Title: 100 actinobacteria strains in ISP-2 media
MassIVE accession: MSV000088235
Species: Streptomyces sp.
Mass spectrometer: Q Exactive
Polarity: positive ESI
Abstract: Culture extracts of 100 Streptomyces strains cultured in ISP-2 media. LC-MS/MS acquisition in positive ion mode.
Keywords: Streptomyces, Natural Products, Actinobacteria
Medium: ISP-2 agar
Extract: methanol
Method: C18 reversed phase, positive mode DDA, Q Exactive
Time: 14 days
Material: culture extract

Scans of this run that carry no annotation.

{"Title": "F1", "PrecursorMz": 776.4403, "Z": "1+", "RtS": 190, "peaks": [[243.1339,100],[201.1232,76],[401.2394,44],[334.1971,23],[534.3132,12],[443.2499,9],[283.1285,7],[301.1395,6],[244.1375,6],[402.2428,5],[165.1022,5],[183.1127,5],[166.0863,4],[144.1019,4],[359.1446,3]]}

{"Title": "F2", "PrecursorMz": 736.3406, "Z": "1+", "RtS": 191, "peaks": [[318.0972,100],[201.1233,33],[219.1340,22],[419.2500,18],[301.1393,16],[283.1288,11],[319.1005,9],[219.0653,7],[300.0865,5],[137.0233,3]]}

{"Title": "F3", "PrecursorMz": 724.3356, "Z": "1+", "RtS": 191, "peaks": [[320.1127,100],[406.1066,55],[201.1232,54],[388.0961,42],[271.0534,36],[506.2070,29],[187.1077,26],[706.3226,26],[319.2339,25],[370.0855,22],[724.3328,22],[405.2344,21],[302.1021,18],[219.1340,17],[168.1018,10],[321.1160,10],[166.0863,10],[183.1128,9],[288.0794,9],[177.0546,7],[407.1086,7],[524.2162,7],[401.2388,6],[283.1289,6],[507.2097,6],[289.0637,6],[307.0741,6],[389.0996,5],[707.3255,5],[205.1180,5],[116.0705,4],[184.0967,4],[301.1390,4],[119.1177,4],[100.0393,4],[154.0859,4]]}

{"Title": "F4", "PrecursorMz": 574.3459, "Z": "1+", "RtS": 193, "peaks": [[227.1389,100],[201.1232,96],[274.2123,50],[214.1073,43],[301.1393,38],[257.1493,21],[283.1288,20],[185.1284,15],[348.2129,10],[243.1339,10],[128.1070,9],[159.0915,8],[385.2447,7],[361.2451,7],[332.2179,7],[115.0753,7],[154.0863,7],[165.1021,6],[102.0913,5],[168.1016,5],[156.1018,5],[116.0705,5],[302.1424,4],[202.1263,4],[100.0391,4],[356.2178,4],[228.1427,4],[219.1337,3]]}

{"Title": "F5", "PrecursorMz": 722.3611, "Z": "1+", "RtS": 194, "peaks": [[403.2551,100],[320.1128,55],[285.1444,49],[504.2339,34],[267.1339,31],[203.1390,27],[404.2584,11],[303.2391,11],[385.2446,10],[201.1232,10],[302.1021,10],[168.1019,9],[438.2230,9],[185.1283,9],[177.0545,5],[203.0703,5],[505.2374,5],[321.1169,4],[100.0392,3]]}

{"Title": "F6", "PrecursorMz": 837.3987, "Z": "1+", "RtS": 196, "peaks": [[201.1233,100],[332.1239,46],[401.2393,43],[437.1663,33],[419.1557,33],[301.1391,26],[409.1712,25],[283.1289,23],[391.1614,23],[219.1338,22],[637.2818,20],[184.0965,19],[166.0861,18],[350.1350,17],[619.2733,14],[555.2773,10],[165.1022,9],[339.1183,9],[438.1505,9],[168.1019,7],[183.1127,7],[405.1651,6],[402.2431,6],[154.0862,6],[333.1082,5],[100.0392,5],[224.0553,5],[420.1376,4],[249.0504,4],[234.0765,4],[373.1511,4],[185.1283,4],[202.1259,4],[401.1462,4],[254.0766,4],[243.1339,4]]}

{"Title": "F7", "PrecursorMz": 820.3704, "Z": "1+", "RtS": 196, "peaks": [[489.2342,100],[602.2452,98],[515.2131,91],[620.2563,65],[574.2508,45],[201.1232,43],[820.3713,30],[416.1811,25],[584.2347,24],[166.0862,23],[350.1346,21],[437.1669,21],[487.2187,21],[420.1393,20],[603.2488,20],[283.1286,20],[301.1389,19],[432.1400,18],[184.0968,16],[455.2131,16],[533.2241,15],[168.1019,15],[592.2609,14],[530.2609,14],[516.2155,14],[406.1607,13],[490.2379,13],[183.1127,13],[621.2601,12],[531.2420,11],[321.1085,11],[461.2389,9],[402.1283,9],[497.2025,9],[183.1490,9],[100.0393,8]]}

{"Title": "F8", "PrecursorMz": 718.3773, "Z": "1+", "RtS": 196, "peaks": [[300.1341,100],[201.1021,21],[201.1231,16],[301.1380,13],[219.1339,13],[419.2498,12],[500.2501,9]]}

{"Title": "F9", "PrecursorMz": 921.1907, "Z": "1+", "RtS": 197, "peaks": [[421.0520,100],[292.0094,79],[373.0490,32],[345.0538,24],[224.0551,22],[614.1077,17],[391.0597,16],[550.0941,16],[259.0298,15],[286.0167,14],[260.0377,14],[422.0549,11],[335.0152,11],[389.0802,11],[303.0434,10],[258.0220,10],[304.0274,9],[388.0722,8],[162.0220,7],[130.0497,7],[387.0644,6],[336.0003,6],[508.0835,6],[478.0901,5],[474.0977,5],[302.0355,5],[201.1236,5],[333.0002,4],[293.0121,4],[333.9835,4],[379.0420,4],[462.0416,4],[615.1104,4],[464.0585,3],[551.0958,3],[432.0863,3]]}

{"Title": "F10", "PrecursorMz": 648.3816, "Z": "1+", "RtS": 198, "peaks": [[301.1392,100],[283.1287,70],[166.0862,58],[201.1232,57],[401.2392,22],[219.1338,17],[501.2552,16],[419.2498,16],[198.1123,10],[183.1127,7],[302.1427,7],[483.2449,7],[138.0913,7],[284.1320,5],[165.1022,4],[184.0967,4]]}

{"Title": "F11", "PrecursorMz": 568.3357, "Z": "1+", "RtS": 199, "peaks": [[166.0863,100],[285.1444,73],[267.1339,72],[385.2444,65],[445.0664,46],[283.1288,27],[485.2609,26],[375.0284,25],[192.0655,25],[201.1232,24],[357.0177,23],[148.0757,21],[168.1018,20],[167.0896,19],[203.1390,18],[136.0756,17],[354.1660,17],[467.2496,14],[377.0612,14],[185.1286,13],[116.0705,12],[225.1236,12],[290.0291,11],[446.0689,11],[359.0510,11],[358.0013,10],[180.9955,9],[176.0706,9],[284.1325,9],[183.1127,8],[219.1339,8],[435.0816,8],[350.2081,7],[268.1370,7],[312.0501,7],[301.1394,7]]}

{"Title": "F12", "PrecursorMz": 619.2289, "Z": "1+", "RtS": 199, "peaks": [[619.2299,100],[201.1232,45],[419.2499,24],[401.2393,18],[219.1340,15],[200.0916,11],[301.1391,8],[166.0861,7],[283.1293,5],[573.2239,4],[183.1128,4],[116.0706,3],[402.2425,2],[202.1265,2],[420.2520,2],[319.2338,2],[245.1283,2],[217.1336,2],[263.1027,2],[100.0392,2],[100.0756,2],[201.0946,2],[391.1183,2],[154.0860,2],[235.1076,2],[454.1496,1],[165.1020,1],[410.1376,1],[519.3483,1]]}
